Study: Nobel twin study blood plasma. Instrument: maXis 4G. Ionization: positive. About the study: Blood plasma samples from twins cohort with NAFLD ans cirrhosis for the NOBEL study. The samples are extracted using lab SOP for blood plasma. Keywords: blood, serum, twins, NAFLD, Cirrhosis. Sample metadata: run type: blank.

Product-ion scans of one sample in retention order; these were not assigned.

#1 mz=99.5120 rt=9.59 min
> 50 %: 97.010
10–50 %: 88.003, 89.002, 98.008
≤ 10 %: 85.023, 88.023

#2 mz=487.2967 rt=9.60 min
> 50 %: 263.046, 319.110, 375.174, 431.235, 487.301
10–50 %: 376.177, 432.240
≤ 10 %: 184.078, 264.049, 281.056, 320.115, 485.108

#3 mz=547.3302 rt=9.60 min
> 50 %: 319.110, 375.174, 487.297
10–50 %: 263.046, 320.111, 376.173, 431.236, 432.238, 488.301
≤ 10 %: 264.049, 487.240, 489.299, 509.274

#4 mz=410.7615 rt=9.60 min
> 50 %: 337.204
10–50 %: 125.000, 129.046, 184.987, 203.174, 319.195, 320.196, 338.207, 346.989, 351.079, 355.212, 371.259, 371.753, 410.764

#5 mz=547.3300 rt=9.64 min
> 50 %: 375.173, 487.299
10–50 %: 263.047, 319.110, 376.175, 431.236, 432.238, 488.300
≤ 10 %: 264.052, 320.112, 489.307, 509.282

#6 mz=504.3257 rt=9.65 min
> 50 %: 263.046, 375.177, 431.233, 487.302, 488.295
10–50 %: 184.074, 264.049, 319.114, 376.178, 389.756, 394.170, 432.240, 456.194, 489.299

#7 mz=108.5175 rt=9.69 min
> 50 %: 78.998, 85.008, 86.006, 89.002, 97.000, 98.000
10–50 %: 77.999, 88.003, 95.013, 96.005, 97.047, 99.033

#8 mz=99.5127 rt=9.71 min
> 50 %: 79.000, 88.003, 97.010
10–50 %: 93.002, 96.013

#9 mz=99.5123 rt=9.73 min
> 50 %: 97.011
10–50 %: 87.002, 88.004, 97.956, 98.006

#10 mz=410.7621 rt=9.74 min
> 50 %: 319.202, 337.206
10–50 %: 86.098, 101.041, 107.086, 124.997, 162.945, 220.973, 337.148, 338.208, 341.179, 355.207, 380.280, 410.756

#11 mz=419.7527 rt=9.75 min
> 50 %: 184.073, 337.169
10–50 %: 124.999, 176.985, 203.029, 225.040, 240.104, 267.041, 335.145, 339.161, 375.765, 380.121, 391.767, 397.758

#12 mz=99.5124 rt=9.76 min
> 50 %: 97.009
10–50 %: 88.004, 96.008, 98.007
≤ 10 %: 78.999, 87.005, 89.005

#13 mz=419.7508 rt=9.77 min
> 50 %: 184.075, 337.166
10–50 %: 86.094, 124.995, 133.105, 163.014, 181.053, 197.154, 237.102, 251.035, 276.075, 334.164, 360.721, 371.266

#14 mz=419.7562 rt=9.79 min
> 50 %: 86.096, 124.999, 167.036, 184.071, 185.011, 258.005, 271.113, 293.168, 352.978, 380.249
10–50 %: 133.975, 223.022, 337.168, 417.053

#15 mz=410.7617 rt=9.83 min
> 50 %: 337.208
10–50 %: 86.096, 137.063, 163.014, 184.072, 221.079, 273.139, 319.197, 338.210, 355.233, 361.273, 363.225, 371.270, 380.276

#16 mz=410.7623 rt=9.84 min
> 50 %: 337.203
10–50 %: 86.097, 154.985, 163.016, 191.184, 217.129, 224.103, 319.203, 338.220, 341.186, 363.226, 371.263, 380.269, 387.343

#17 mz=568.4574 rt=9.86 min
> 50 %: 368.353, 568.454
10–50 %: 102.098, 123.119, 184.074, 311.296, 369.358, 509.271, 565.335, 566.335
≤ 10 %: 241.146, 245.109, 440.256, 490.323

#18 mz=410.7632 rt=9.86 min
> 50 %: 337.205
10–50 %: 86.095, 124.997, 163.017, 233.053, 319.187, 337.161, 338.207, 339.214, 355.216, 359.266, 371.260, 380.272
≤ 10 %: 269.142

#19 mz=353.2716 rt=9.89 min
> 50 %: 184.072
10–50 %: 124.997, 264.268, 265.277, 313.289, 353.269
≤ 10 %: 75.027, 86.098, 256.263, 262.255, 266.273, 311.285, 331.311, 343.787

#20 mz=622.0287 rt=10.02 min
> 50 %: 622.031
10–50 %: 539.999
≤ 10 %: 212.916, 226.918, 245.935, 250.916, 309.946, 331.950, 332.937, 413.978, 455.987, 475.998, 477.986, 558.021

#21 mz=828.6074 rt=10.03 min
> 50 %: 184.073
10–50 %: 124.999
≤ 10 %: 146.980, 185.076, 810.612

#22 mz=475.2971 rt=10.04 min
> 50 %: 251.044, 307.108, 363.173, 419.240
10–50 %: 137.138, 143.072, 147.114, 184.070, 197.077, 225.077, 252.048, 297.005, 364.178, 473.300

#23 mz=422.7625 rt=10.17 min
> 50 %: 367.192
10–50 %: 124.999, 163.015, 185.072, 199.022, 334.167, 337.168, 339.161, 342.161, 358.168, 363.221, 368.200, 371.233, 371.273

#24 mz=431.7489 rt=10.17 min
> 50 %: 86.094, 125.000, 166.998, 184.072
10–50 %: 122.972, 142.976, 168.976, 174.985, 179.034, 182.995, 186.986, 206.962, 277.078, 363.181

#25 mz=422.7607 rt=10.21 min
> 50 %: 184.073, 367.193
10–50 %: 86.097, 125.003, 157.102, 163.017, 171.008, 181.021, 227.056, 338.173, 368.202, 389.244, 390.266, 422.760

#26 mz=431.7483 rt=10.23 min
> 50 %: 184.073
10–50 %: 86.096, 170.993, 176.986, 177.167, 183.991, 189.001, 191.004, 199.001, 199.048, 203.028, 211.005, 238.089, 387.179

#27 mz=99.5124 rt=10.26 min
> 50 %: 97.009
10–50 %: 79.000, 88.004, 98.009
≤ 10 %: 86.034, 87.864

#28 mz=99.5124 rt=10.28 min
> 50 %: 97.010
10–50 %: 79.000, 88.004, 93.001, 98.007

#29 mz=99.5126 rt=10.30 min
> 50 %: 88.005, 97.011
10–50 %: 89.003
≤ 10 %: 79.000, 79.996, 97.999

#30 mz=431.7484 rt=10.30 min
> 50 %: 83.086, 140.980, 154.995, 155.963, 163.014, 177.020, 182.992, 184.076, 184.985, 189.007, 193.037, 264.064, 336.168, 382.174

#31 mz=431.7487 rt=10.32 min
> 50 %: 86.097, 184.074
10–50 %: 81.073, 140.987, 163.014, 170.993, 183.034, 199.029, 203.012, 211.027, 222.029, 382.171, 385.178, 431.749

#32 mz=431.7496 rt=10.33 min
> 50 %: 124.998, 140.986, 184.072, 419.262
10–50 %: 86.097, 122.978, 169.003, 199.001, 205.020, 215.035, 217.048, 249.040, 259.105, 382.169

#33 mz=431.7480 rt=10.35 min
> 50 %: 86.100, 124.999, 163.012, 166.066, 184.074, 211.028
10–50 %: 174.986, 181.026, 189.007, 196.039, 205.019, 207.016, 225.020, 237.033

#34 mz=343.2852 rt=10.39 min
> 50 %: 184.075
10–50 %: 113.027, 123.071, 147.074, 241.029, 249.897, 256.263, 264.273, 266.266
≤ 10 %: 125.093, 181.056, 185.076, 244.889, 341.204

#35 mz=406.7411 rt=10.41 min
> 50 %: 184.072
10–50 %: 83.086, 125.001, 134.070, 139.004, 181.081, 185.053, 232.087, 243.184, 260.042, 264.279, 267.054, 278.290, 337.200

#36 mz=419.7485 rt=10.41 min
> 50 %: 184.074
10–50 %: 86.096, 136.995, 152.057, 159.078, 189.007, 189.033, 225.045, 245.062, 367.199, 371.759, 389.263, 417.206, 419.744

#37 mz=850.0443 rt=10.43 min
> 50 %: 184.074
10–50 %: 807.995, 850.048
≤ 10 %: 104.108, 109.103, 121.101, 164.925, 434.953, 778.550, 809.011, 836.636, 837.622

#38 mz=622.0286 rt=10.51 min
> 50 %: 622.030
10–50 %: 540.010
≤ 10 %: 125.991, 229.918, 243.943, 245.938, 267.940, 287.944, 288.927, 290.930, 329.956, 455.993, 477.985, 478.003

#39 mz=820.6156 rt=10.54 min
> 50 %: 184.073
10–50 %: 125.000, 820.615
≤ 10 %: 86.095, 146.983, 185.077, 623.502

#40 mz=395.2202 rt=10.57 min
> 50 %: 184.074, 331.174, 349.189, 367.193
10–50 %: 130.999, 142.999, 158.997, 170.993, 172.992, 173.011, 177.008, 313.177, 369.188, 372.213

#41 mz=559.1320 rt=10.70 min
> 50 %: 559.137
≤ 10 %: 95.090, 125.000, 176.992, 181.951, 217.137, 223.062, 237.039, 260.003, 302.074, 337.169, 357.073, 358.069, 498.496

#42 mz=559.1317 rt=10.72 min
> 50 %: 559.133
10–50 %: 181.083, 207.032, 225.042
≤ 10 %: 101.055, 125.094, 300.071, 325.237, 357.059, 360.291, 375.100, 448.131, 478.329, 541.335

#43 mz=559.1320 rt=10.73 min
> 50 %: 559.134
10–50 %: 184.074, 225.053, 357.072, 371.107, 373.095
≤ 10 %: 227.044, 289.173, 344.992, 363.189, 371.344, 397.761, 420.199, 421.098

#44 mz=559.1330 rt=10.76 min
> 50 %: 559.132
10–50 %: 135.143, 205.868, 225.045, 277.211, 284.050, 287.008, 301.780, 350.243, 367.199, 372.107, 384.779, 422.955, 501.361

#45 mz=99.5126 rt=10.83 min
> 50 %: 88.005, 97.011
10–50 %: 78.998, 83.995, 98.009
≤ 10 %: 79.994, 89.000, 90.000

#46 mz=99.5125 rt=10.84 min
> 50 %: 97.010
10–50 %: 79.001, 88.005, 89.003, 98.006
≤ 10 %: 76.934, 79.997, 83.996

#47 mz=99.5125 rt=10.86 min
> 50 %: 88.005, 97.010
10–50 %: 79.000, 89.001, 97.041, 98.009
≤ 10 %: 83.998

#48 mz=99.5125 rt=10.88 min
> 50 %: 88.005, 97.010
≤ 10 %: 78.998, 83.994, 88.059, 88.999, 96.908, 98.007

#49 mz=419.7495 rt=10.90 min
> 50 %: 184.074
10–50 %: 86.097, 125.000, 152.996, 163.014, 185.011, 189.007, 213.020, 229.038, 245.059, 249.046, 358.174, 361.173, 363.163

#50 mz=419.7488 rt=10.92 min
> 50 %: 184.074
10–50 %: 85.102, 86.097, 125.000, 130.998, 163.014, 169.001, 185.013, 223.026, 225.025, 231.029, 358.166, 361.166, 363.170

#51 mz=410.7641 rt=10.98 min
> 50 %: 343.194
10–50 %: 124.999, 154.965, 226.950, 344.196, 361.213, 410.769
≤ 10 %: 110.954, 133.105, 137.128, 139.076, 163.016, 163.946, 331.204

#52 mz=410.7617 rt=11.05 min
> 50 %: 184.074, 343.189, 361.206
10–50 %: 86.098, 123.011, 125.000, 154.965, 163.014, 185.069, 189.043, 193.136, 296.194, 337.140, 344.198

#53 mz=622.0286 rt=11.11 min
> 50 %: 622.028
10–50 %: 540.011
≤ 10 %: 212.915, 227.927, 227.961, 246.921, 247.937, 285.953, 309.950, 331.950, 413.979, 415.973, 477.988, 558.026

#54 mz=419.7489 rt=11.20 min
> 50 %: 86.097, 184.073
10–50 %: 125.000, 140.987, 148.990, 163.015, 181.024, 203.022, 205.018, 223.027, 229.035, 358.170, 361.169, 363.165

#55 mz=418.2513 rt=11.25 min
> 50 %: 86.097, 184.073, 361.170
10–50 %: 125.000, 157.014, 163.014, 170.997, 191.007, 211.024, 223.026, 263.054, 358.165, 359.171, 362.168

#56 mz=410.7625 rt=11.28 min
> 50 %: 343.196
10–50 %: 124.998, 141.019, 159.995, 163.019, 175.997, 185.049, 189.010, 209.082, 327.191, 344.191, 352.696, 362.187, 410.761

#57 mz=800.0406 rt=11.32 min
> 50 %: 184.074
10–50 %: 146.982, 621.482
≤ 10 %: 86.096, 124.999, 185.077, 478.327, 599.509, 622.485, 745.482, 796.625, 797.631

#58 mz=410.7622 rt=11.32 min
> 50 %: 343.193, 344.198
10–50 %: 86.097, 123.124, 159.995, 163.012, 185.011, 199.028, 205.020, 347.182, 349.229, 355.220, 357.195, 408.304

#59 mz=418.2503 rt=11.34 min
> 50 %: 184.073
10–50 %: 86.096, 124.998, 140.984, 152.997, 163.016, 181.023, 185.009, 223.027, 229.037, 358.168, 361.168, 362.171, 363.165

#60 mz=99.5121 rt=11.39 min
> 50 %: 97.008
10–50 %: 83.996, 88.005, 98.007
≤ 10 %: 76.932, 89.003
